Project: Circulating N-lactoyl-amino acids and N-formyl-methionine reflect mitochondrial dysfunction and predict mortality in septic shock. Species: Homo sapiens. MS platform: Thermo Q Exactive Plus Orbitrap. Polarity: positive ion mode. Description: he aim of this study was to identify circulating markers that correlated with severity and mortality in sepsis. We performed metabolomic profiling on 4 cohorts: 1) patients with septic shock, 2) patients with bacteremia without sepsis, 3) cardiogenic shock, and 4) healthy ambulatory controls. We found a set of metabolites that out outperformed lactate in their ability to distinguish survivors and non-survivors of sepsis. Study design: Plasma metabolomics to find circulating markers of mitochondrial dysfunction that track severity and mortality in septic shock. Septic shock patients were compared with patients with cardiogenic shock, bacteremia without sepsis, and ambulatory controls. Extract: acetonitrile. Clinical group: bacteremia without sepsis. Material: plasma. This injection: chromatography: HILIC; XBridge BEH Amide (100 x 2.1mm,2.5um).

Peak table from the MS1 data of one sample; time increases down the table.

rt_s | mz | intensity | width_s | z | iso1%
386 | 250.892 | 7.8e4 | 7 | - | -
386 | 400.903 | 6.2e4 | 6 | - | -
386 | 286.151 | 5.5e4 | 5 | - | -
387 | 111.055 | 2.5e5 | 25 | - | -
387 | 232.129 | 1.4e5 | 5 | - | -
387 | 218.114 | 1.3e5 | 5 | - | -
387 | 279.056 | 7.5e4 | 7 | - | -
387 | 245.113 | 6.8e4 | 10 | - | -
387 | 257.062 | 5.9e4 | 11 | - | -
388 | 349.111 | 5.2e5 | 6 | - | -
388 | 191.066 | 4.3e5 | 10 | 1 | 9
388 | 257.074 | 1.6e5 | 12 | - | -
388 | 337.153 | 1.3e5 | 11 | - | -
388 | 213.048 | 1.3e5 | 7 | - | -
388 | 446.846 | 9.6e4 | 7 | - | -
388 | 422.885 | 8.9e4 | 7 | - | -
388 | 259.140 | 6.7e4 | 6 | - | -
388 | 128.107 | 6.1e4 | 16 | - | -
388 | 184.920 | 5.6e4 | 7 | - | -
389 | 299.135 | 2.7e5 | 8 | - | -
389 | 125.071 | 2.4e5 | 30 | - | -
389 | 175.119 | 5.6e4 | 7 | - | -
391 | 346.020 | 7.1e5 | 7 | 1 | 9
391 | 370.172 | 2.7e5 | 6 | - | -
391 | 365.203 | 2.2e5 | 6 | - | -
391 | 368.002 | 2.0e5 | 5 | - | -
391 | 108.056 | 1.6e5 | 22 | - | -
391 | 145.097 | 1.2e5 | 6 | - | -
391 | 371.223 | 1.1e5 | 6 | - | -
392 | 372.190 | 1.4e6 | 11 | - | -
392 | 298.053 | 1.2e6 | 8 | 1 | 9
392 | 84.044 | 1.2e6 | 12 | - | -
392 | 185.590 | 7.8e5 | 7 | 2 | 12
392 | 102.055 | 4.5e5 | 5 | - | -
392 | 298.101 | 4.0e5 | 5 | - | -
392 | 320.035 | 3.1e5 | 7 | - | -
392 | 371.187 | 2.0e5 | 12 | - | -
392 | 177.077 | 1.3e5 | 6 | - | -
392 | 228.098 | 1.2e5 | 5 | - | -
392 | 166.916 | 1.2e5 | 8 | - | -
392 | 176.067 | 1.1e5 | 8 | - | -
392 | 135.096 | 8.8e4 | 20 | - | -
392 | 88.039 | 8.3e4 | 10 | - | -
392 | 348.070 | 6.5e4 | 18 | - | -
392 | 259.092 | 5.6e4 | 6 | - | -
393 | 137.983 | 1.2e6 | 6 | - | -
393 | 382.837 | 1.1e6 | 5 | - | -
393 | 183.965 | 7.3e5 | 6 | - | -
393 | 284.870 | 6.3e5 | 8 | - | -
393 | 257.933 | 6.2e5 | 5 | - | -
393 | 305.146 | 5.8e5 | 5 | - | -
393 | 364.171 | 5.1e5 | 5 | - | -
393 | 240.906 | 4.7e5 | 5 | - | -
393 | 435.017 | 4.4e5 | 6 | 1 | 24
393 | 144.102 | 4.0e5 | 24 | 1 | 10
393 | 502.787 | 3.9e5 | 5 | - | -
393 | 157.061 | 2.7e5 | 22 | - | -
393 | 144.934 | 2.7e5 | 6 | - | -
393 | 456.999 | 2.5e5 | 8 | 1 | 21
393 | 171.077 | 2.4e5 | 23 | - | -
393 | 622.736 | 2.1e5 | 5 | - | -
393 | 377.882 | 2.1e5 | 5 | - | -
393 | 106.050 | 1.9e5 | 23 | - | -
393 | 278.862 | 1.8e5 | 5 | - | -
393 | 286.104 | 1.6e5 | 6 | - | -
393 | 617.780 | 1.5e5 | 5 | - | -
393 | 263.124 | 1.5e5 | 6 | - | -
393 | 213.087 | 1.5e5 | 5 | - | -
393 | 285.120 | 1.5e5 | 7 | - | -
393 | 384.832 | 1.5e5 | 5 | - | -
393 | 203.103 | 1.4e5 | 6 | - | -
393 | 217.082 | 1.2e5 | 6 | - | -
393 | 238.092 | 1.1e5 | 6 | - | -
393 | 554.966 | 9.1e4 | 5 | - | -
393 | 279.120 | 7.8e4 | 8 | - | -
393 | 311.124 | 7.5e4 | 7 | - | -
393 | 219.098 | 6.9e4 | 8 | - | -
393 | 292.102 | 6.8e4 | 5 | - | -
393 | 136.076 | 6.2e4 | 23 | - | -
393 | 89.035 | 6.1e4 | 12 | - | -
393 | 314.147 | 6.0e4 | 14 | - | -
393 | 194.103 | 6.0e4 | 14 | - | -
393 | 155.070 | 5.9e4 | 11 | - | -
394 | 132.066 | 1.3e6 | 6 | - | -
394 | 205.118 | 8.2e5 | 20 | 1 | 11
394 | 133.028 | 6.2e5 | 5 | - | -
394 | 339.097 | 6.2e5 | 5 | - | -
394 | 191.103 | 5.6e5 | 14 | 1 | 8
394 | 169.061 | 3.3e5 | 6 | - | -
394 | 413.035 | 2.9e5 | 6 | 1 | 33
394 | 264.884 | 2.6e5 | 5 | - | -
394 | 114.055 | 2.4e5 | 6 | - | -
394 | 194.118 | 2.3e5 | 19 | 1 | 16
394 | 361.078 | 2.2e5 | 4 | - | -
394 | 459.046 | 2.0e5 | 5 | - | -
394 | 158.913 | 1.6e5 | 6 | - | -
394 | 309.130 | 1.4e5 | 8 | - | -
394 | 337.142 | 1.3e5 | 10 | - | -
394 | 149.056 | 1.1e5 | 11 | - | -
394 | 256.300 | 1.0e5 | 23 | - | -
